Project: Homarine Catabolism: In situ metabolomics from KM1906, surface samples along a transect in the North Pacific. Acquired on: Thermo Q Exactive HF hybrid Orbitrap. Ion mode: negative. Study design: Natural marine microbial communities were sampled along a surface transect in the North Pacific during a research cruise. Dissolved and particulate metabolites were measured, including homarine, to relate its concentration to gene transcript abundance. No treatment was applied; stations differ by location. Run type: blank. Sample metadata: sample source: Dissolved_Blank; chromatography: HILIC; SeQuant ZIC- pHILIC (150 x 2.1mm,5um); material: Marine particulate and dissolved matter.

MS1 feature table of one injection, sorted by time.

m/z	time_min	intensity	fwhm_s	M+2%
163.062	13.39	2.5e5	7	-
150.066	13.39	2.2e5	6	-
118.040	13.39	2.2e5	5	-
131.035	13.39	2.1e5	7	-
82.040	13.39	1.9e5	20	-
107.024	13.39	1.9e5	11	-
110.035	13.39	1.8e5	13	-
133.051	13.39	1.8e5	10	-
159.067	13.39	1.7e5	15	-
186.078	13.39	1.4e5	12	-
111.019	13.39	1.4e5	13	-
93.008	13.39	1.4e5	13	-
276.932	13.39	1.4e5	55	-
187.062	13.39	1.2e5	10	-
149.046	13.39	8.4e4	14	-
146.071	13.39	8.3e4	13	-
256.915	13.39	7.1e4	17	-
61.002	13.39	7.0e4	7	-
212.015	13.41	1.2e5	11	-
227.079	13.41	1.0e5	22	-
112.998	13.41	5.0e4	8	-
147.067	13.42	1.2e5	22	-
137.035	13.42	1.0e5	35	-
134.071	13.42	6.1e4	9	-
380.863	13.44	1.0e5	18	-
198.968	13.44	1.0e5	21	-
129.055	13.47	1.1e5	13	-
61.027	13.47	6.9e4	18	-
328.879	13.47	6.7e4	16	-
536.817	13.47	5.2e4	11	-
200.944	13.47	5.1e4	10	-
398.873	13.50	1.0e5	52	-
121.043	13.50	6.6e4	8	-
257.925	13.50	6.0e4	16	-
74.991	13.50	4.3e4	9	-
436.858	13.52	1.1e5	21	-
322.886	13.52	7.6e4	13	-
87.008	13.52	7.5e4	42	-
61.036	13.52	6.6e4	10	-
358.881	13.54	1.7e5	79	-
175.062	13.54	8.9e4	10	-
335.902	13.54	8.6e4	24	-
146.097	13.54	8.2e4	28	-
334.896	13.54	4.6e4	12	-
256.236	13.57	5.6e4	12	-
332.884	13.57	5.3e4	11	-
63.961	13.57	4.5e4	7	-
94.029	13.58	7.9e4	25	-
146.024	13.58	5.5e4	9	-
117.018	13.58	4.0e4	6	-
258.921	13.60	2.2e5	71	-
61.115	13.61	2.0e5	10	-
112.998	13.63	5.0e4	9	-
100.039	13.66	5.8e4	7	-
182.009	13.68	8.6e4	13	-
212.240	13.69	9.5e4	25	-
89.023	13.69	9.5e4	201	-
256.236	13.69	8.7e4	11	-
283.629	13.71	6.6e4	11	-
458.840	13.73	1.1e5	28	-
61.115	13.74	2.7e5	10	-
112.998	13.74	7.7e4	7	-
114.019	13.74	6.2e4	10	-
122.035	13.76	2.9e5	7	-
120.056	13.76	2.7e5	5	-
148.051	13.76	2.6e5	6	-
131.035	13.76	2.5e5	6	-
171.067	13.76	2.4e5	5	-
118.040	13.76	2.3e5	7	-
121.051	13.76	2.3e5	6	-
163.062	13.76	2.1e5	7	-
130.040	13.76	1.9e5	11	-
157.051	13.76	1.9e5	7	-
105.045	13.76	1.9e5	16	-
134.035	13.76	1.9e5	5	-
175.062	13.76	1.7e5	12	-
90.009	13.76	1.6e5	7	-
133.051	13.76	1.6e5	15	-
107.024	13.76	1.5e5	12	-
186.078	13.76	1.5e5	14	-
162.066	13.76	1.3e5	6	-
452.929	13.76	1.2e5	18	-
121.040	13.76	1.2e5	15	-
177.077	13.76	9.9e4	22	-
97.040	13.76	8.5e4	13	-
202.073	13.76	7.3e4	8	-
121.043	13.76	5.9e4	10	-
119.024	13.76	4.5e4	8	-
336.899	13.77	2.8e5	77	-
143.071	13.77	5.2e4	9	-
66.009	13.79	1.7e5	12	-
125.035	13.79	6.8e4	11	-
328.933	13.79	6.1e4	9	-
201.985	13.79	4.8e4	8	-
149.008	13.80	1.5e5	20	-
88.003	13.80	6.3e4	49	-
222.968	13.82	1.6e5	16	-
212.130	13.82	1.1e5	7	-
68.013	13.83	2.9e5	11	-
99.988	13.83	2.3e5	15	-
220.976	13.83	1.5e5	15	-
262.961	13.83	8.4e4	16	-
71.013	13.83	7.4e4	32	-
96.008	13.83	7.1e4	8	-
61.027	13.83	5.7e4	9	-
99.019	13.83	5.1e4	17	-
374.952	13.85	3.2e5	17	-
212.016	13.85	1.3e5	27	-
155.988	13.85	9.2e4	11	-
143.070	13.88	5.1e4	5	-
78.958	13.88	3.9e4	7	-
108.019	13.90	1.3e5	11	-
182.009	13.90	7.2e4	15	-
61.009	13.90	5.4e4	7	-
63.961	13.90	4.9e4	18	-
376.891	13.90	4.9e4	7	-
74.024	13.91	8.1e4	25	-
311.902	13.93	8.6e4	15	-
96.968	13.94	1.2e5	66	-
61.036	13.94	9.5e4	22	-
235.121	13.94	6.6e4	23	-
170.027	13.96	5.8e4	7	-
91.980	13.96	4.1e4	9	-
414.876	13.97	7.1e4	16	-
420.855	13.97	4.7e4	6	-
212.019	13.99	1.2e5	9	-
215.082	13.99	7.9e4	8	-
74.993	13.99	6.5e4	8	-
297.917	13.99	6.3e4	16	-
298.914	14.01	1.9e5	78	-
257.925	14.01	5.4e4	8	-
82.029	14.02	2.5e5	5	-
320.896	14.02	1.2e5	55	-
94.029	14.02	8.1e4	6	-
165.018	14.02	7.6e4	52	-
61.970	14.02	7.1e4	4	-
280.903	14.02	6.1e4	10	-
380.862	14.04	6.2e4	14	-
78.958	14.05	4.9e4	17	-
227.072	14.07	1.1e5	34	-
61.036	14.07	6.4e4	5	-
212.016	14.10	1.4e5	8	-
186.078	14.10	3.9e4	6	-
212.240	14.13	1.5e5	19	-
150.962	14.13	5.7e4	7	-
124.028	14.13	5.2e4	12	-
100.039	14.13	4.7e4	6	-
61.115	14.15	2.1e5	24	-
211.278	14.15	1.7e5	26	-
283.630	14.15	7.9e4	22	-
198.954	14.16	1.5e5	21	-
91.980	14.16	5.8e4	8	-
148.051	14.18	2.9e5	4	-
123.055	14.18	2.0e5	7	-
210.972	14.18	1.7e5	14	-
236.912	14.18	1.6e5	15	-
133.051	14.18	1.5e5	7	-
171.067	14.18	1.5e5	10	-
107.024	14.18	1.3e5	19	-
95.024	14.18	1.2e5	14	-
118.040	14.18	1.1e5	17	-
175.062	14.18	1.1e5	12	-
119.024	14.18	7.9e4	8	-
287.953	14.18	7.5e4	11	-
366.927	14.19	1.2e5	12	-
340.931	14.21	2.0e5	11	-
224.906	14.22	1.6e5	8	-
272.884	14.22	8.3e4	13	-
378.870	14.22	6.9e4	8	-
143.070	14.22	6.0e4	14	-
158.934	14.26	2.6e5	29	-
314.889	14.26	1.2e5	10	-
61.036	14.26	9.3e4	14	-
140.965	14.26	6.7e4	12	-
183.988	14.27	8.3e4	14	-
157.086	14.27	6.1e4	11	-
260.873	14.29	2.2e5	24	-
152.917	14.29	1.2e5	25	-
349.902	14.29	8.5e4	7	-
253.914	14.29	7.5e4	6	-
146.097	14.29	6.5e4	18	-
159.067	14.30	1.5e5	13	-
274.897	14.30	9.8e4	17	-
380.823	14.30	7.9e4	9	-
254.911	14.30	6.6e4	7	-
192.910	14.30	5.6e4	9	-
120.937	14.32	5.4e4	10	-
158.126	14.32	4.8e4	14	-
232.883	14.33	1.0e5	9	-
330.842	14.33	8.9e4	14	-
97.963	14.33	7.8e4	15	-
212.235	14.35	2.4e5	7	-
79.956	14.35	1.8e5	14	-
97.009	14.35	1.1e5	12	-
176.933	14.35	1.1e5	13	-
215.082	14.35	9.0e4	23	-
452.876	14.37	1.8e5	20	-
227.074	14.37	1.2e5	10	-
95.951	14.37	6.2e4	7	-
75.008	14.38	2.4e5	107	-
96.909	14.38	2.0e5	11	-
212.240	14.38	1.8e5	6	-
218.944	14.38	1.7e5	15	-
118.040	14.38	1.3e5	4	-
296.922	14.38	9.3e4	17	-
97.010	14.38	8.7e4	7	-
338.855	14.38	8.4e4	10	-
374.899	14.40	1.8e5	16	-
218.905	14.40	1.7e5	17	-
492.879	14.40	1.3e5	11	-
175.936	14.40	1.2e5	13	-
195.926	14.41	1.8e5	10	-
176.916	14.41	1.2e5	11	-
434.826	14.41	9.2e4	9	-
71.013	14.41	7.7e4	26	-
314.877	14.43	2.0e5	13	-
78.966	14.43	9.2e4	41	-
456.808	14.44	1.7e5	17	-
196.931	14.44	1.7e5	11	-
356.889	14.44	1.2e5	19	-
254.894	14.44	9.9e4	7	-
358.841	14.46	1.6e5	19	-
152.035	14.46	1.0e5	39	-
253.914	14.46	7.0e4	8	-
330.892	14.49	1.2e5	19	-
192.910	14.49	6.1e4	8	-
272.922	14.50	1.7e5	10	-
230.997	14.50	1.2e5	15	-
254.911	14.50	8.7e4	5	-
426.880	14.50	6.3e4	8	-
149.008	14.50	6.2e4	24	-
456.848	14.50	6.0e4	9	-
123.979	14.50	5.6e4	6	-
271.925	14.52	1.3e5	9	-
77.968	14.52	6.6e4	14	-
378.871	14.54	7.0e4	7	-
154.965	14.55	8.6e4	13	-
274.897	14.55	8.2e4	7	-
136.051	14.57	2.9e5	4	-
134.035	14.57	2.6e5	18	-
111.055	14.57	1.8e5	15	-
172.062	14.57	1.3e5	9	-
138.066	14.57	1.3e5	11	-
314.889	14.57	9.7e4	12	-
258.894	14.57	7.5e4	7	-
210.059	14.58	2.6e5	27	-
212.132	14.58	1.5e5	88	-
137.940	14.58	1.5e5	18	-
187.062	14.60	1.0e5	11	-
234.921	14.60	7.5e4	20	-
63.961	14.60	7.0e4	11	-
174.961	14.60	6.6e4	15	-
95.975	14.61	9.7e4	18	-
233.924	14.61	9.1e4	46	-
212.018	14.63	1.7e5	45	-
122.035	14.64	3.1e5	6	-
121.051	14.64	2.8e5	6	-
105.045	14.64	2.7e5	9	-
235.953	14.64	2.7e5	28	-
118.040	14.64	2.6e5	9	-
130.040	14.64	2.5e5	6	-
131.035	14.64	2.5e5	12	-
82.040	14.64	2.4e5	4	-
157.051	14.64	2.3e5	5	-
159.067	14.64	2.1e5	7	-
61.115	14.64	1.9e5	6	-
171.067	14.64	1.9e5	13	-
133.051	14.64	1.8e5	11	-
175.062	14.64	1.8e5	12	-
149.046	14.64	1.6e5	4	-
189.077	14.64	1.6e5	7	-
90.009	14.64	1.5e5	10	-
121.040	14.64	1.5e5	5	-
147.067	14.64	1.4e5	12	-
93.008	14.64	1.3e5	15	-
124.051	14.64	1.3e5	6	-
186.078	14.64	1.2e5	12	-
133.040	14.64	1.1e5	7	-
101.023	14.64	1.1e5	113	-
161.046	14.64	1.0e5	8	-
74.024	14.64	8.5e4	20	-
103.998	14.68	7.6e4	21	-
234.932	14.69	1.4e5	42	-
294.904	14.69	9.4e4	20	-
61.037	14.69	7.7e4	9	-
283.629	14.69	7.3e4	14	-
183.102	14.69	6.2e4	12	-
337.898	14.69	5.7e4	6	-
204.913	14.71	6.6e4	6	-
292.892	14.72	1.2e5	32	-
237.124	14.72	9.5e4	90	-
380.863	14.72	6.9e4	9	-
194.939	14.74	3.1e5	59	-
135.944	14.74	2.4e5	71	-
174.954	14.74	2.2e5	48	-
155.946	14.74	1.2e5	41	-
117.018	14.74	5.3e4	11	-
313.931	14.75	1.1e5	21	-
77.968	14.75	6.9e4	24	-
99.019	14.75	5.7e4	7	-
61.115	14.77	1.6e5	5	-
61.036	14.77	8.4e4	34	-
184.967	14.78	1.1e5	54	-
458.840	14.78	8.6e4	14	-
212.240	14.80	1.5e5	16	-
144.975	14.80	1.5e5	41	-
262.908	14.80	7.9e4	16	-
227.066	14.80	7.5e4	8	-
87.008	14.82	6.6e4	48	-
256.236	14.82	5.9e4	20	-
74.993	14.82	5.4e4	17	-
93.019	14.83	7.4e4	21	-
61.115	14.85	2.1e5	13	-
297.917	14.86	7.1e4	27	-
120.056	14.88	2.9e5	4	-
130.040	14.88	2.8e5	4	-
131.035	14.88	2.7e5	10	-
105.045	14.88	2.6e5	5	-
121.051	14.88	2.2e5	9	-
118.040	14.88	2.1e5	10	-
171.067	14.88	2.0e5	9	-
189.078	14.88	1.5e5	5	-
133.051	14.88	1.3e5	10	-
147.067	14.88	1.3e5	10	-
162.066	14.88	1.2e5	5	-
165.018	14.88	8.5e4	24	-
172.062	14.88	8.5e4	7	-
144.056	14.88	7.4e4	7	-
186.078	14.89	1.4e5	15	-
116.024	14.89	6.9e4	14	-
61.002	14.91	1.4e5	8	-
175.062	14.91	1.2e5	14	-
94.992	14.91	4.3e4	7	-
414.876	14.93	8.9e4	26	-
212.016	14.94	1.2e5	14	-
94.029	14.94	7.7e4	8	-
121.043	14.94	6.6e4	18	-
164.046	14.94	6.1e4	8	-
163.062	14.97	3.0e5	9	-
82.029	14.97	2.3e5	5	-
107.024	14.97	2.1e5	6	-
150.066	14.97	2.0e5	11	-
95.024	14.97	2.0e5	9	-
65.997	14.97	1.6e5	7	-
97.040	14.97	1.5e5	18	-
108.019	14.97	1.5e5	9	-
138.066	14.97	1.4e5	11	-
124.051	14.97	1.3e5	21	-
125.035	14.97	1.2e5	6	-
177.077	14.97	1.1e5	9	-
173.046	14.97	1.1e5	9	-
99.019	14.97	1.1e5	11	-
198.078	14.97	8.0e4	7	-
137.035	14.97	7.1e4	22	-
165.040	14.97	4.6e4	10	-
156.954	14.99	1.3e5	59	-
103.998	14.99	6.9e4	20	-
124.041	14.99	5.5e4	5	-
310.902	15.00	2.2e5	30	-
88.003	15.00	6.4e4	16	-
398.873	15.02	1.2e5	37	-
215.081	15.02	4.5e4	8	-
227.066	15.04	9.8e4	33	-
234.921	15.04	7.2e4	5	-
78.958	15.08	8.3e4	12	-
212.018	15.10	1.6e5	29	-
74.024	15.10	9.4e4	21	-
215.082	15.10	6.7e4	5	-
299.913	15.10	5.2e4	8	-
61.115	15.13	2.1e5	10	-
135.035	15.13	8.5e4	15	-
94.992	15.14	5.4e4	9	-
61.009	15.16	9.1e4	7	-
88.003	15.16	8.5e4	26	-
146.097	15.16	7.3e4	41	-
350.861	15.17	1.2e5	49	-
458.840	15.17	9.7e4	24	-
99.044	15.17	5.3e4	13	-
114.933	15.19	1.4e5	92	-
238.870	15.19	7.3e4	16	-
93.000	15.21	5.4e4	13	-
100.039	15.21	5.2e4	8	-
290.894	15.21	4.2e4	5	-
294.904	15.22	7.4e4	36	-
300.904	15.22	5.9e4	15	-
114.019	15.22	5.4e4	9	-
123.949	15.22	4.1e4	10	-
396.865	15.24	5.4e4	7	-
336.899	15.25	2.7e5	192	-
61.036	15.25	8.6e4	22	-
420.855	15.25	8.5e4	14	-
436.858	15.27	1.2e5	29	-
117.018	15.27	8.5e4	29	-
262.908	15.27	7.0e4	17	-
165.018	15.27	4.9e4	11	-
197.957	15.28	6.1e4	12	-
61.002	15.30	1.6e5	13	-
78.966	15.30	5.8e4	10	-
212.016	15.31	1.2e5	8	-
399.855	15.31	6.0e4	10	-
